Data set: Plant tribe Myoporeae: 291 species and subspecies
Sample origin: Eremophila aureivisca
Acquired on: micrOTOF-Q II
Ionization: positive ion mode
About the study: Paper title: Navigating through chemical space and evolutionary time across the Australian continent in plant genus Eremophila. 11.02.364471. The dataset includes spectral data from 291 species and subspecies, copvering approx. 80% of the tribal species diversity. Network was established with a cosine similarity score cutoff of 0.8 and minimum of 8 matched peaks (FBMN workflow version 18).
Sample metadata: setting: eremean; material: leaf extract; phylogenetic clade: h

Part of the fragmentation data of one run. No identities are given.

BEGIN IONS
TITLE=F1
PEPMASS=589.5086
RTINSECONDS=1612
571.498 248
553.494 269
307.262 467
289.249 999
271.242 937
215.177 374
201.162 261
189.163 292
163.148 352
161.131 310
149.130 541
147.118 292
137.132 329
135.116 440
133.099 324
123.118 460
121.100 312
119.085 261
109.101 784
107.085 335
95.084 657
81.070 411
END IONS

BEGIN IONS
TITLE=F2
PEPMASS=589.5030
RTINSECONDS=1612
571.501 305
553.492 284
307.261 562
290.262 272
289.249 999
271.241 882
215.178 337
189.162 306
177.160 278
175.149 347
163.146 477
149.132 504
147.117 362
135.117 480
133.102 316
123.116 478
121.100 608
119.082 268
109.100 721
95.084 782
83.085 321
81.070 428
END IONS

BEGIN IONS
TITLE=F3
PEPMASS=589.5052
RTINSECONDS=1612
571.499 371
553.489 257
307.262 504
289.254 939
271.242 999
201.160 269
189.162 319
177.162 344
175.147 320
163.150 469
149.132 574
147.115 461
137.134 286
135.115 490
133.101 257
123.115 566
121.101 413
109.102 592
107.085 418
95.085 776
83.084 302
81.070 405
END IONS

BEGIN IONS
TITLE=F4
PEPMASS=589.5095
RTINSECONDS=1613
589.510 485
571.510 353
307.260 598
290.255 276
289.251 779
271.239 999
215.177 292
201.164 242
189.166 259
175.147 320
163.148 372
149.132 539
147.116 286
137.133 254
135.116 549
133.101 268
123.114 517
121.100 420
109.101 516
107.086 325
95.085 583
81.069 441
END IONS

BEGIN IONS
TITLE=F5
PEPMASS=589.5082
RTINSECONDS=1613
589.516 358
572.514 202
571.506 339
307.261 516
289.253 999
271.240 790
215.177 251
175.147 297
163.147 522
161.132 255
149.130 370
147.116 304
137.132 257
135.116 468
133.097 216
123.117 499
121.099 299
119.085 211
109.101 546
107.086 219
95.085 801
81.068 421
END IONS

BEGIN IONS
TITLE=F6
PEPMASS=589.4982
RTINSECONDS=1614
572.512 278
553.502 346
307.260 610
289.249 913
271.240 999
215.176 451
201.163 304
189.164 356
177.162 368
175.147 333
163.146 569
161.132 365
149.132 666
147.114 383
137.132 279
135.116 569
123.116 519
121.101 539
109.100 771
107.085 348
95.086 698
81.068 436
END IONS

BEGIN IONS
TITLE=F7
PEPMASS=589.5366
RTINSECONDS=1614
571.506 403
307.260 579
289.254 999
271.240 845
215.177 304
189.161 397
177.160 312
175.147 348
163.148 401
161.128 364
151.145 306
149.133 576
147.114 543
137.133 362
135.116 699
123.117 593
121.101 512
119.084 295
111.114 262
109.102 591
95.085 610
81.069 665
END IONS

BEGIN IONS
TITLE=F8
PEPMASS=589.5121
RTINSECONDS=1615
589.518 394
571.494 270
553.501 299
307.262 532
289.253 999
271.238 979
189.164 270
177.162 278
175.146 377
163.148 450
161.133 349
149.131 679
147.116 372
137.132 298
135.116 484
123.116 572
121.101 374
109.101 764
107.085 303
95.086 814
83.083 255
81.068 601
END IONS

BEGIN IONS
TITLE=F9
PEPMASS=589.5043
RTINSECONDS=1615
589.513 524
571.515 287
307.260 503
290.250 242
289.249 999
271.241 957
215.178 307
175.148 215
163.146 374
161.132 415
149.129 521
147.115 279
137.134 260
135.114 445
133.104 245
123.116 432
121.101 453
109.100 531
107.084 294
95.084 589
93.069 247
81.069 418
END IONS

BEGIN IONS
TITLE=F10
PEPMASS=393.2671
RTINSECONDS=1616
378.259 36
377.259 260
376.258 999
302.183 32
293.189 28
END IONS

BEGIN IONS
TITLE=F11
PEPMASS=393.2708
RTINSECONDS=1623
377.307 106
377.259 178
376.449 31
376.257 999
293.190 26
END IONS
